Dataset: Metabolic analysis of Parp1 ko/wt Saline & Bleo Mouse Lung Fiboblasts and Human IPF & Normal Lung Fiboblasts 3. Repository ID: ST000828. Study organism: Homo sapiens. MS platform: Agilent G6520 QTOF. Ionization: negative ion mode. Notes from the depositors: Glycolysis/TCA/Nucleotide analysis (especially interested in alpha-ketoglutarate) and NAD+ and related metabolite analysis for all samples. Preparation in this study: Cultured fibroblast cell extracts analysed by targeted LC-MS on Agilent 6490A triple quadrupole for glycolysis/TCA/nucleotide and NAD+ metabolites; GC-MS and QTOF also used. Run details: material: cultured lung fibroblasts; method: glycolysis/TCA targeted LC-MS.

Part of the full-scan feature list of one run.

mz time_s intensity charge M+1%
679.510 94 6.4e3 - -
651.511 95 5.3e3 1 45
625.502 95 4.2e3 1 52
703.548 96 1.6e4 1 47
675.516 96 6.6e3 1 43
653.530 96 5.3e3 - -
627.509 96 3.7e3 - -
572.479 97 2.2e4 1 35
239.059 97 9.7e3 1 24
165.040 97 9.1e3 1 11
313.077 97 7.7e3 1 26
682.582 97 6.4e3 1 45
223.027 97 6.3e3 1 20
701.531 97 4.9e3 1 58
699.518 97 4.7e3 1 50
570.464 97 4.4e3 1 41
586.495 98 5.3e3 1 40
695.309 98 4.0e3 1 42
437.288 99 1.3e4 1 31
461.290 99 4.2e3 1 42
415.303 100 6.4e3 1 25
479.219 100 4.5e3 - -
217.003 109 3.7e3 - -
556.326 110 8.8e3 1 27
530.300 111 1.7e4 1 26
554.344 113 3.3e4 1 28
582.375 113 1.4e4 1 33
578.341 113 4.4e3 1 32
580.356 115 5.3e3 - -
838.559 117 7.5e3 1 52
814.556 117 5.2e3 - -
792.574 118 2.7e5 1 43
790.559 118 2.2e5 1 47
818.590 118 1.1e5 1 46
816.573 118 6.8e4 1 47
764.544 118 5.4e4 1 43
840.573 118 5.3e4 1 51
868.607 118 3.1e4 - -
766.529 118 3.0e4 1 45
864.574 118 2.8e4 1 55
762.572 118 2.1e4 1 51
866.589 118 1.9e4 1 48
788.544 118 1.1e4 - -
770.532 118 8.9e3 - -
824.582 118 6.2e3 1 50
740.508 118 5.8e3 - -
796.554 118 5.6e3 - -
894.618 118 4.6e3 1 57
852.608 118 4.2e3 1 53
850.599 118 3.8e3 1 48
844.608 119 2.4e4 1 54
846.627 119 1.7e4 1 54
778.570 119 1.3e4 - -
892.604 119 7.9e3 1 62
804.589 119 6.7e3 1 56
718.540 119 5.4e3 1 50
822.594 119 3.8e3 - -
772.533 120 4.4e3 - -
602.470 120 3.7e3 - -
738.512 121 6.0e3 1 57
726.546 121 4.9e3 - -
761.580 122 3.9e4 - -
722.511 122 1.7e4 1 59
750.541 122 1.6e4 1 50
748.527 122 1.4e4 1 48
774.545 122 8.6e3 1 56
679.543 123 4.5e4 - -
655.538 123 1.6e4 - -
746.512 123 1.5e4 1 54
776.568 123 1.3e4 1 60
789.595 123 7.0e3 - -
716.530 123 6.3e3 - -
742.535 123 4.6e3 1 49
848.628 123 4.4e3 1 49
845.640 124 9.7e3 - -
659.526 124 6.5e3 - -
657.539 124 5.5e3 - -
623.523 124 4.2e3 - -
596.525 125 1.7e5 1 40
627.517 125 5.8e4 1 45
680.592 125 4.6e4 - -
871.691 125 2.7e4 1 52
699.525 125 2.4e4 1 60
624.555 125 2.4e4 - -
652.557 125 1.9e4 - -
868.646 125 1.8e4 - -
594.509 125 1.8e4 1 39
758.577 125 1.7e4 1 54
870.689 125 1.7e4 - -
729.566 125 1.3e4 1 51
694.633 125 1.1e4 1 51
599.518 125 9.9e3 - -
724.645 125 8.9e3 1 51
731.580 125 8.4e3 - -
843.646 125 7.5e3 - -
622.542 125 7.3e3 - -
779.573 125 5.4e3 1 50
664.620 125 5.2e3 - -
582.511 125 4.3e3 1 50
706.634 126 2.6e5 1 46
703.551 126 1.7e5 - -
704.602 126 1.3e5 1 48
708.647 126 9.9e4 1 39
653.535 126 8.1e4 1 48
610.540 126 5.0e4 1 44
536.503 126 3.9e4 1 38
651.518 126 3.8e4 - -
59.014 126 3.6e4 - -
681.579 126 3.6e4 - -
625.511 126 3.3e4 1 44
675.517 126 3.2e4 1 47
701.534 126 2.9e4 - -
678.594 126 2.6e4 - -
677.530 126 2.2e4 - -
698.562 126 1.4e4 - -
550.518 126 1.2e4 1 40
692.620 126 1.1e4 1 52
810.679 126 1.1e4 - -
722.658 126 9.3e3 1 54
620.595 126 7.5e3 - -
725.533 126 7.4e3 - -
734.663 126 5.3e3 - -
649.499 126 4.3e3 - -
689.543 126 4.1e3 - -
552.504 126 4.0e3 - -
635.459 126 3.9e3 - -
827.636 126 3.9e3 - -
666.613 126 3.6e3 - -
646.612 127 5.1e4 - -
727.552 127 1.4e4 1 53
439.301 127 7.0e3 - -
714.548 127 5.7e3 1 63
534.487 127 4.6e3 - -
462.293 127 3.7e3 - -
387.276 127 3.6e3 - -
389.289 128 1.9e4 1 23
702.564 128 1.4e4 - -
808.663 128 1.3e4 1 57
413.286 128 1.0e4 1 32
732.596 128 5.6e3 1 50
726.558 128 5.4e3 - -
465.320 128 4.4e3 1 36
647.460 128 3.9e3 1 44
437.289 129 3.7e4 - -
415.305 129 2.6e4 1 27
644.596 129 2.2e4 1 50
285.222 129 9.5e3 1 25
417.319 129 9.4e3 - -
463.304 129 5.9e3 1 36
279.232 129 5.8e3 - -
256.235 129 5.4e3 - -
673.498 129 5.3e3 - -
618.580 129 5.1e3 - -
592.564 129 4.0e3 - -
720.645 129 3.8e3 1 46
461.290 130 1.1e4 - -
303.232 130 1.0e4 - -
782.648 130 6.2e3 - -
564.533 130 5.5e3 - -
811.682 130 5.4e3 1 45
253.217 131 5.0e3 - -
255.232 135 3.1e4 - -
281.248 135 1.4e4 1 23
687.579 135 4.2e3 1 47
647.616 136 2.3e4 - -
648.626 136 2.1e4 1 39
283.263 137 1.3e4 - -
438.292 137 1.1e4 - -
429.372 137 6.0e3 - -
473.216 138 1.1e4 1 36
174.016 138 7.2e3 - -
445.185 139 2.5e4 1 29
267.113 142 7.2e3 - -
193.071 142 4.0e3 - -
223.028 143 7.2e3 - -
253.092 143 6.5e3 - -
229.086 144 1.5e4 1 17
199.075 144 8.2e3 1 13
123.044 145 4.2e4 1 10
121.030 145 2.1e4 1 8
239.059 145 1.1e4 1 24
165.040 145 8.8e3 1 17
313.077 145 7.8e3 1 29
698.611 146 4.4e3 - -
682.587 147 1.2e5 1 45
684.595 147 6.6e4 1 42
681.561 147 2.9e4 - -
656.565 147 1.6e4 - -
657.546 147 8.5e3 - -
658.564 147 6.7e3 - -
215.032 147 5.5e3 - -
670.585 147 5.1e3 1 53
680.571 148 5.6e4 - -
679.508 148 3.7e4 - -
629.493 148 1.9e4 1 44
600.509 148 1.1e4 - -
601.479 148 7.6e3 - -
421.141 148 5.7e3 1 31
602.502 148 5.6e3 - -
572.480 149 9.3e4 1 36
